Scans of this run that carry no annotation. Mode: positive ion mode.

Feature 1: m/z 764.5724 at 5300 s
|Peak m/z|Rel. Int.|
|---:|---:|
|491.5892|132|
|493.4906|217|
|575.7539|156|
|597.1975|113|
|603.7114|109|
|623.6940|236|
|663.6465|202|
|677.5601|120|
|679.8060|260|
|687.9070|123|
|690.6405|118|
|704.6646|362|
|706.2715|180|
|728.7662|144|
|729.7927|131|
|746.0762|325|
|746.8402|999|
|747.7960|987|

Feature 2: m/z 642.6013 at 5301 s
|Peak m/z|Rel. Int.|
|---:|---:|
|93.0204|15|
|95.0855|20|
|97.1011|19|
|101.8645|14|
|109.1487|18|
|111.1166|20|
|121.1082|14|
|133.0853|26|
|155.8264|19|
|198.0347|14|
|221.1241|15|
|235.8260|15|
|255.2318|31|
|361.1682|14|
|382.3338|14|
|613.7715|16|
|636.5070|16|
|642.5955|999|

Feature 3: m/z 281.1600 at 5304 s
|Peak m/z|Rel. Int.|
|---:|---:|
|149.0800|65|
|150.0797|90|
|151.0506|113|
|165.1718|25|
|182.2127|27|
|193.1712|34|
|205.1406|269|
|206.1471|449|
|207.1151|999|
|208.1190|28|
|221.1732|106|
|222.1252|24|
|223.2000|27|
|235.2096|59|
|239.2608|49|
|245.2986|75|
|263.2046|451|
|264.1798|94|

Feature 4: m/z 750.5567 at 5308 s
|Peak m/z|Rel. Int.|
|---:|---:|
|90.8936|715|
|115.0696|738|
|128.0765|921|
|130.8878|763|
|160.9685|791|
|178.2050|878|
|204.1849|802|
|269.8574|999|
|369.9404|728|
|425.3245|890|
|464.5030|857|
|746.2993|761|

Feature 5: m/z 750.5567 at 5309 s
|Peak m/z|Rel. Int.|
|---:|---:|
|283.3197|99|
|361.3878|114|
|390.3770|219|
|451.3873|80|
|493.5100|74|
|494.3457|112|
|589.4246|101|
|663.5939|185|
|665.3801|214|
|672.6038|76|
|690.7017|344|
|691.7029|101|
|692.7238|161|
|714.7723|87|
|715.7056|84|
|722.6755|101|
|732.4452|999|
|733.6313|772|

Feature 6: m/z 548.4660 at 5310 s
|Peak m/z|Rel. Int.|
|---:|---:|
|269.3120|60|
|306.1122|65|
|417.4563|76|
|461.3187|95|
|463.4458|63|
|475.6546|79|
|487.8585|176|
|488.5333|229|
|489.3322|225|
|490.4417|261|
|491.3540|122|
|504.4373|79|
|505.5069|98|
|512.5264|139|
|513.4878|103|
|530.5730|909|
|531.4910|999|
|540.1438|108|

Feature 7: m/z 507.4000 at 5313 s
|Peak m/z|Rel. Int.|
|---:|---:|
|225.0718|45|
|283.0672|45|
|293.3063|53|
|407.4673|47|
|409.4593|69|
|419.3998|83|
|425.2480|50|
|433.1070|47|
|441.6748|81|
|447.4164|198|
|448.4209|164|
|449.3451|196|
|450.2020|64|
|461.4571|52|
|465.4188|65|
|471.3633|95|
|489.4972|999|
|490.3663|167|

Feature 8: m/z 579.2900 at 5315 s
|Peak m/z|Rel. Int.|
|---:|---:|
|165.1721|27|
|239.2155|116|
|301.1785|999|
|494.2472|34|
|503.3619|31|
|505.5135|31|
|517.5455|28|
|518.5829|39|
|519.4467|161|
|520.4920|54|
|521.4249|67|
|535.4479|34|
|543.6769|30|
|560.5906|139|
|561.5518|370|
|562.5449|124|
|570.4190|35|
|571.1091|56|

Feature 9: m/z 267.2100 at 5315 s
|Peak m/z|Rel. Int.|
|---:|---:|
|98.9842|14|
|109.0647|10|
|121.1008|10|
|123.0804|19|
|169.0857|35|
|193.1697|464|
|224.9786|140|
|249.1982|18|
|267.2068|999|

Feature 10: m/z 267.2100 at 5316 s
|Peak m/z|Rel. Int.|
|---:|---:|
|121.1610|51|
|123.1538|144|
|151.1977|54|
|167.2112|30|
|169.0768|172|
|179.2271|54|
|193.2007|999|
|193.8784|165|
|203.2587|55|
|207.2570|173|
|208.2659|65|
|209.1912|91|
|211.1752|113|
|221.2656|79|
|225.2865|103|
|231.2282|85|
|249.2995|733|
|250.2342|90|

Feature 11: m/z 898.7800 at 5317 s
|Peak m/z|Rel. Int.|
|---:|---:|
|597.6865|21|
|599.6180|313|
|600.6692|46|
|601.5959|483|
|602.8051|23|
|603.6125|67|
|838.8693|26|
|863.9368|54|
|880.8995|98|
|881.8662|999|
|882.5045|56|

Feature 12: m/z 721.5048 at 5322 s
|Peak m/z|Rel. Int.|
|---:|---:|
|477.5137|98|
|533.6344|137|
|559.6127|88|
|589.5645|87|
|591.5228|84|
|595.6060|381|
|633.8005|98|
|634.8748|81|
|647.6362|157|
|661.5334|570|
|662.6268|216|
|663.5785|171|
|665.5995|157|
|685.6694|166|
|686.5839|93|
|702.8574|429|
|703.7701|999|
|704.7024|587|

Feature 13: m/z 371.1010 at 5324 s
|Peak m/z|Rel. Int.|
|---:|---:|
|95.0855|68|
|104.9923|46|
|106.0867|41|
|109.1008|39|
|121.1015|39|
|123.0410|94|
|149.0449|56|
|161.1318|48|
|181.0829|42|
|209.0786|126|
|211.0948|49|
|223.0944|69|
|266.9978|114|
|283.1156|72|
|285.0095|999|
|299.0626|91|
|325.3283|86|
|355.0687|144|

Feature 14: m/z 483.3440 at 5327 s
|Peak m/z|Rel. Int.|
|---:|---:|
|227.2161|212|
|297.1599|94|
|301.2442|96|
|343.3148|128|
|351.1937|102|
|395.0617|111|
|398.1472|151|
|399.1985|91|
|409.2643|91|
|423.3244|370|
|424.3267|151|
|425.2435|343|
|437.3682|81|
|441.3875|78|
|447.4608|91|
|465.3392|999|
|466.4363|624|
|475.1044|198|

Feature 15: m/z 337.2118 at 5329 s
|Peak m/z|Rel. Int.|
|---:|---:|
|179.0881|77|
|193.1891|45|
|207.2644|45|
|221.1853|66|
|223.2111|62|
|238.2281|81|
|249.1909|75|
|251.2328|38|
|259.2441|49|
|277.1991|410|
|278.1932|52|
|279.1635|113|
|291.0872|122|
|293.2603|53|
|295.2993|142|
|301.2597|105|
|319.2291|999|
|320.2454|141|

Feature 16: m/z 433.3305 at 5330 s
|Peak m/z|Rel. Int.|
|---:|---:|
|98.9842|999|
|109.1012|22|
|149.0231|121|
|154.1203|34|
|208.9526|41|
|210.9496|56|

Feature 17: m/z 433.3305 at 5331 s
|Peak m/z|Rel. Int.|
|---:|---:|
|85.1199|385|
|127.1188|655|
|141.1163|713|
|149.0141|254|
|155.1731|113|
|211.0531|129|
|275.1750|999|
|289.2701|901|
|293.2971|333|
|307.2356|242|
|319.0491|97|
|321.0029|696|
|323.0247|532|
|373.3395|159|
|375.2827|95|
|397.4496|82|
|415.4408|414|
|416.4604|168|

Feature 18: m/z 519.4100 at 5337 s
|Peak m/z|Rel. Int.|
|---:|---:|
|195.1237|53|
|253.2820|61|
|255.2451|52|
|313.2701|56|
|347.3182|50|
|387.3496|109|
|431.4507|89|
|445.3768|177|
|459.1917|241|
|460.0099|67|
|461.3060|251|
|462.3389|51|
|473.4089|63|
|475.8623|79|
|483.4305|115|
|501.5291|999|
|502.4553|158|
|503.1901|47|

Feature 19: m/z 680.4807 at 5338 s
|Peak m/z|Rel. Int.|
|---:|---:|
|568.5734|39|
|593.6144|136|
|595.5701|62|
|604.5081|40|
|606.5225|54|
|607.4865|52|
|608.6387|74|
|619.4479|99|
|620.5562|190|
|621.7184|86|
|622.5237|134|
|623.5128|52|
|624.4637|190|
|644.3909|57|
|645.4973|118|
|662.0566|140|
|662.6943|999|
|663.6568|699|

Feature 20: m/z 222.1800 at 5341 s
|Peak m/z|Rel. Int.|
|---:|---:|
|103.9947|108|
|126.9378|55|
|146.1156|51|
|150.1539|51|
|162.0925|216|
|163.1338|302|
|164.1737|237|
|165.0760|139|
|166.1353|97|
|167.1642|54|
|178.1655|95|
|179.2209|122|
|180.1151|470|
|181.1380|175|
|204.1957|999|
|205.1399|624|
|207.1761|208|
|213.1529|69|

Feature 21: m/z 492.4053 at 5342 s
|Peak m/z|Rel. Int.|
|---:|---:|
|115.0845|120|
|130.8765|123|
|164.1323|111|
|167.9936|231|
|175.1112|355|
|224.0177|188|
|228.8133|123|
|231.2315|141|
|252.1464|136|
|270.2425|999|
|274.9832|144|
|403.1355|119|
|419.2518|126|

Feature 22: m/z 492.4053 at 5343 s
|Peak m/z|Rel. Int.|
|---:|---:|
|270.3404|117|
|403.1738|83|
|405.3389|96|
|408.1220|127|
|432.3516|481|
|433.2295|271|
|434.2776|256|
|435.4188|126|
|437.3796|73|
|446.4244|76|
|447.4282|969|
|448.4758|100|
|451.2560|115|
|456.4405|92|
|457.4452|207|
|474.4225|999|
|475.4473|969|
|483.8408|97|

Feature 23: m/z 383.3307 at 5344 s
|Peak m/z|Rel. Int.|
|---:|---:|
|123.1317|72|
|163.1919|85|
|177.1906|58|
|193.1419|64|
|247.2876|299|
|295.2820|97|
|301.2559|319|
|309.2328|69|
|323.3410|463|
|325.2098|147|
|327.2205|528|
|328.1840|100|
|337.2859|104|
|339.2281|79|
|341.2102|51|
|347.4164|58|
|365.3447|999|
|366.2838|213|

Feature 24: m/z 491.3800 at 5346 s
|Peak m/z|Rel. Int.|
|---:|---:|
|95.0850|716|
|97.0647|372|
|109.1010|999|
|119.0992|328|
|123.0798|653|
|131.9513|377|
|135.1175|434|
|155.9084|365|
|197.0791|480|
|211.0939|655|
|224.9786|458|
|255.1206|468|
|277.7783|364|
|299.1153|379|
|313.1571|451|
|403.1936|754|
|417.2177|996|

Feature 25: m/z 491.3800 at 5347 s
|Peak m/z|Rel. Int.|
|---:|---:|
|319.2631|58|
|329.3155|43|
|361.3023|48|
|387.3080|61|
|403.3210|166|
|406.3159|101|
|407.3185|46|
|417.4524|67|
|425.4104|54|
|431.2469|302|
|432.1796|88|
|433.2366|225|
|435.2844|61|
|450.4731|45|
|455.5133|106|
|473.3743|999|
|474.4536|268|
|482.9953|86|

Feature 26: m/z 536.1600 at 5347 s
|Peak m/z|Rel. Int.|
|---:|---:|
|149.0448|647|
|167.0554|150|
|221.0846|130|
|223.0635|111|
|225.0430|62|
|239.0947|64|
|281.0510|733|
|299.0615|999|
|302.9075|57|
|320.9190|111|
|326.9655|50|
|341.0170|79|
|344.9759|277|
|358.8425|73|
|359.0268|151|
|415.0364|404|
|417.8566|318|
|476.8702|213|

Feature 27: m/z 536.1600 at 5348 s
|Peak m/z|Rel. Int.|
|---:|---:|
|281.0608|193|
|476.5693|47|
|478.4052|24|
|503.1800|294|
|517.5412|85|
|519.0950|999|
|519.7277|38|

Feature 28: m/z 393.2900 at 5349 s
|Peak m/z|Rel. Int.|
|---:|---:|
|113.1312|273|
|114.1259|179|
|148.9828|553|
|149.9987|474|
|151.0016|244|
|167.0786|109|
|168.0087|112|
|169.0173|110|
|263.2292|110|
|279.1760|159|
|280.2109|398|
|281.1656|682|
|333.2730|253|
|335.1853|312|
|347.2387|98|
|358.3522|130|
|375.3094|999|
|376.2542|404|

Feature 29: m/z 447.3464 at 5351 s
|Peak m/z|Rel. Int.|
|---:|---:|
|85.1217|213|
|99.1321|179|
|141.1398|696|
|149.0391|52|
|289.1517|999|
|307.2360|293|
|431.2427|23|

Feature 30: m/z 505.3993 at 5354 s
|Peak m/z|Rel. Int.|
|---:|---:|
|168.9978|65|
|211.0090|58|
|285.1940|74|
|361.2842|72|
|363.4305|62|
|373.2966|61|
|392.3069|74|
|417.3613|94|
|419.4389|72|
|431.3925|97|
|443.6818|57|
|445.4995|154|
|447.2755|176|
|469.4683|58|
|487.5072|999|
|488.4179|247|
|496.8480|303|
|497.7643|71|

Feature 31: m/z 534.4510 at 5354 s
|Peak m/z|Rel. Int.|
|---:|---:|
|123.1516|80|
|385.1747|98|
|404.1546|77|
|443.4397|97|
|447.3967|319|
|458.3563|97|
|474.2452|610|
|475.3399|158|
|476.3935|188|
|477.4014|98|
|481.3721|102|
|490.5343|86|
|491.5373|74|
|498.4810|118|
|499.4279|109|
|516.4989|837|
|517.4662|999|
|518.5023|70|

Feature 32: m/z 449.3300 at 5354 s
|Peak m/z|Rel. Int.|
|---:|---:|
|85.1184|311|
|100.1362|249|
|141.1696|999|
|143.1697|209|
|150.9941|108|
|227.1463|86|
|289.2063|456|
|290.2448|853|
|291.1835|767|
|308.2884|220|
|309.3187|390|
|372.1459|107|
|389.3965|214|
|403.6877|168|
|404.9264|110|
|407.3136|108|
|431.5127|959|
|432.5153|219|

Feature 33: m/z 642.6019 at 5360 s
|Peak m/z|Rel. Int.|
|---:|---:|
|97.1017|19|
|119.1327|15|
|133.0856|17|
|244.0701|16|
|249.2155|13|
|255.2309|23|
|256.8114|15|
|275.9914|17|
|291.9732|20|
|306.6698|16|
|509.2145|16|
|639.2780|14|
|642.5963|999|

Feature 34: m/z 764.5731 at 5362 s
|Peak m/z|Rel. Int.|
|---:|---:|
|102.1277|999|
|154.8174|59|
|184.0735|88|
|185.0791|51|
|193.0793|60|
|367.4359|55|
|398.4754|50|
|443.6743|71|
|473.4970|49|
|549.5361|54|
|611.3217|57|
|621.4386|53|
|628.0525|51|
|634.3932|52|
|638.3775|52|
|687.5589|48|
|737.5292|53|
|746.7697|77|

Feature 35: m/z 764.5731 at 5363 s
|Peak m/z|Rel. Int.|
|---:|---:|
|465.4505|87|
|467.4685|61|
|491.4796|81|
|493.5883|116|
|521.6781|97|
|623.6109|128|
|644.5543|58|
|663.5278|79|
|676.9142|74|
|679.4866|175|
|690.2195|102|
|690.9587|73|
|704.9772|208|
|706.4585|130|
|729.6908|76|
|746.7562|999|
|747.7483|533|
|748.4519|84|

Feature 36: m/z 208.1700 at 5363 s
|Peak m/z|Rel. Int.|
|---:|---:|
|148.0413|290|
|150.1922|289|
|151.1991|187|
|162.0373|28|
|164.1497|26|
|165.2020|85|
|166.1676|999|
|167.0641|144|
|180.2165|162|
|191.1648|683|

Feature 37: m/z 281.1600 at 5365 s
|Peak m/z|Rel. Int.|
|---:|---:|
|123.1548|51|
|149.0538|91|
|150.0262|85|
|151.0795|99|
|179.0829|35|
|193.1146|31|
|205.1750|234|
|206.1024|419|
|207.0883|999|
|221.1586|102|
|223.1184|30|
|235.1883|51|
|237.2437|24|
|239.1400|47|
|245.2967|55|
|253.2141|31|
|263.2077|392|
|264.3082|101|

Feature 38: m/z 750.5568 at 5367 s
|Peak m/z|Rel. Int.|
|---:|---:|
|207.0486|695|
|266.8737|592|
|399.6830|590|
|469.3098|999|
|510.1899|627|
|686.5753|746|

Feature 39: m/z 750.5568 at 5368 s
|Peak m/z|Rel. Int.|
|---:|---:|
|283.2256|80|
|390.3099|60|
|580.3077|63|
|645.4274|57|
|652.6713|61|
|663.5275|315|
|665.3429|143|
|668.1207|51|
|676.5442|62|
|690.5725|280|
|691.5210|72|
|692.6560|126|
|705.2620|56|
|707.5490|108|
|715.4547|74|
|731.9384|158|
|732.7889|999|
|733.8053|525|

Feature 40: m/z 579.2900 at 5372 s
|Peak m/z|Rel. Int.|
|---:|---:|
|137.1633|26|
|221.2406|23|
|239.2242|106|
|249.2359|37|
|267.2628|118|
|301.1574|999|
|313.2439|30|
|518.4540|51|
|519.4211|159|
|520.5730|45|
|521.3902|78|
|535.5215|26|
|543.3787|43|
|544.3170|24|
|560.6663|115|
|561.5600|346|
|562.5648|99|
|570.9874|78|

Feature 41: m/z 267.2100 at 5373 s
|Peak m/z|Rel. Int.|
|---:|---:|
|98.9843|15|
|123.0804|21|
|169.0857|36|
|193.1697|474|
|209.0781|10|
|224.9786|136|
|249.1979|18|
|267.2068|999|

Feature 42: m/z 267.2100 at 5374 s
|Peak m/z|Rel. Int.|
|---:|---:|
|99.1321|32|
|123.1085|100|
|138.9869|34|
|151.1894|28|
|161.1944|28|
|169.1368|178|
|170.1800|36|
|185.2239|39|
|193.2195|999|
|194.0057|62|
|207.1830|214|
|211.1385|166|
|221.2506|70|
|223.2012|28|
|225.1407|74|
|231.1843|105|
|249.2739|694|
|250.2740|121|

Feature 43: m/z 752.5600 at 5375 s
|Peak m/z|Rel. Int.|
|---:|---:|
|364.3183|163|
|392.3082|133|
|453.5454|81|
|467.5661|52|
|479.4379|101|
|507.5522|57|
|655.4729|67|
|664.6143|54|
|666.6887|84|
|667.5752|146|
|692.6525|183|
|693.7174|156|
|694.6366|140|
|716.3862|55|
|717.4901|83|
|718.4459|51|
|734.7493|999|
|735.7186|869|

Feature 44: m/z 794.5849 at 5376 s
|Peak m/z|Rel. Int.|
|---:|---:|
|493.4337|288|
|495.5098|311|
|510.3689|136|
|521.5039|385|
|522.6288|174|
|523.6056|999|
|535.6158|126|
|549.5215|535|
|551.6161|377|
|653.5652|236|
|709.4242|149|
|734.4862|410|
|736.6351|199|
|750.9229|124|
|758.5032|122|
|759.4207|216|
|776.7866|809|
|777.8060|896|

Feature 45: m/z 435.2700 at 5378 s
|Peak m/z|Rel. Int.|
|---:|---:|
|98.9842|999|
|123.0806|28|
|123.1168|41|
|138.0003|350|
|138.9845|33|
|156.0111|46|
|162.0005|136|
|179.0267|760|
|180.0112|49|
|193.1702|40|
|197.0372|132|
|208.9530|83|
|210.9498|309|
|212.9465|100|
|322.9164|71|
|377.2142|207|
|394.8430|54|
|417.3532|34|

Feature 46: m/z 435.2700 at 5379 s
|Peak m/z|Rel. Int.|
|---:|---:|
|179.1661|304|
|211.0076|98|
|277.2409|76|
|291.3180|74|
|321.1272|285|
|322.9067|630|
|323.8867|120|
|325.0042|203|
|347.3824|100|
|373.3437|69|
|375.3063|275|
|377.3278|411|
|379.2840|183|
|391.4313|108|
|399.4005|123|
|400.2976|84|
|417.3985|999|
|418.3062|190|

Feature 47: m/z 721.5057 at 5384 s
|Peak m/z|Rel. Int.|
|---:|---:|
|369.3671|91|
|437.4291|102|
|539.5436|83|
|585.4159|90|
|591.4552|84|
|595.4504|389|
|606.8072|87|
|636.3646|135|
|645.6140|118|
|661.5101|735|
|662.5483|89|
|663.5580|227|
|677.3046|131|
|685.0754|104|
|685.8826|163|
|702.7822|336|
|703.6792|999|
|704.6383|671|

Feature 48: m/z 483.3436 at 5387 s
|Peak m/z|Rel. Int.|
|---:|---:|
|227.0730|137|
|351.2345|89|
|381.2144|80|
|395.3537|107|
|398.3645|108|
|409.3389|92|
|410.4276|78|
|423.2579|431|
|424.3118|180|
|425.3262|262|
|427.3427|70|
|437.5298|116|
|441.2970|73|
|447.4397|153|
|465.3548|999|
|466.4271|605|
|467.3305|71|
|475.1307|124|

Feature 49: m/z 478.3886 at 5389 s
|Peak m/z|Rel. Int.|
|---:|---:|
|348.3277|65|
|389.2833|71|
|391.4512|277|
|393.2478|78|
|397.2821|72|
|404.1533|91|
|415.4512|61|
|418.2207|181|
|419.2584|165|
|420.3522|270|
|421.2314|113|
|433.4290|62|
|436.3288|99|
|443.4506|107|
|460.3608|999|
|461.3522|655|
|462.3495|67|
|470.2072|83|

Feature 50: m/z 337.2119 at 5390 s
|Peak m/z|Rel. Int.|
|---:|---:|
|137.1100|37|
|177.1782|37|
|179.1115|65|
|193.2060|62|
|211.2585|51|
|235.2594|58|
|237.2612|66|
|249.2805|64|
|277.2070|491|
|278.2309|40|
|279.2692|95|
|291.2538|80|
|293.2687|72|
|295.3076|163|
|301.3698|77|
|308.9963|39|
|319.3130|999|
|320.2773|127|

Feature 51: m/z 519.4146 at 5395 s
|Peak m/z|Rel. Int.|
|---:|---:|
|95.0859|718|
|97.1011|440|
|109.1010|568|
|111.1175|405|
|123.0422|467|
|123.1168|523|
|137.0579|343|
|137.1328|427|
|163.1482|373|
|181.0835|785|
|195.0985|772|
|253.1402|687|
|255.1205|999|
|301.2118|339|
|313.1617|957|
|371.2025|530|
|387.2000|540|
|501.4048|527|

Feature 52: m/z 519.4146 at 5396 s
|Peak m/z|Rel. Int.|
|---:|---:|
|253.3064|103|
|255.2829|83|
|311.1615|55|
|313.2231|70|
|401.4616|77|
|403.3851|82|
|431.3681|63|
|443.8846|69|
|459.2545|347|
|460.0785|83|
|461.2784|326|
|462.2166|68|
|473.5508|108|
|477.3951|68|
|484.4635|58|
|501.4997|999|
|502.4176|325|
|503.4921|54|

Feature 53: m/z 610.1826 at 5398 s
|Peak m/z|Rel. Int.|
|---:|---:|
|95.0856|60|
|97.1013|42|
|109.1013|36|
|149.0449|157|
|167.0557|42|
|195.0649|28|
|221.0843|267|
|239.0948|128|
|266.9991|29|
|281.0514|138|
|283.2633|124|
|285.0099|245|
|299.0621|180|
|344.9769|48|
|355.0700|999|
|400.9843|110|
|415.0370|85|
|418.9949|65|

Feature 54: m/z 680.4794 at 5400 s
|Peak m/z|Rel. Int.|
|---:|---:|
|383.4131|38|
|501.4050|40|
|578.0437|40|
|595.4083|83|
|596.2869|48|
|603.6062|49|
|606.5006|48|
|619.8433|37|
|620.5531|151|
|621.5117|82|
|622.6643|108|
|623.6299|44|
|624.4713|268|
|634.4765|55|
|644.7332|56|
|662.0016|143|
|662.6314|999|
|663.6207|971|

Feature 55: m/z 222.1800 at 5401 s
|Peak m/z|Rel. Int.|
|---:|---:|
|88.0815|75|
|122.1554|61|
|123.1212|54|
|140.0246|32|
|161.0545|48|
|162.1367|999|
|163.1352|309|
|165.1984|172|
|177.1375|80|
|181.2107|271|
|182.0659|91|
|187.1861|72|
|190.2211|34|
|191.0095|36|
|194.1638|300|
|205.2514|668|
|206.1594|68|
|209.0979|28|

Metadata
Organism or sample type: Mus musculus; MERS coronavirus
Mass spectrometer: LTQ Orbitrap Velos
Method: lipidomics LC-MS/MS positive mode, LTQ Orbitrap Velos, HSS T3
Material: lung
Strain: C57BL/6J-hDPP4
Dose: 5x10^4 pfu
Time: day 7
Treatment: icMERS-CoV MA1 infection, 5x10^4 pfu
Project: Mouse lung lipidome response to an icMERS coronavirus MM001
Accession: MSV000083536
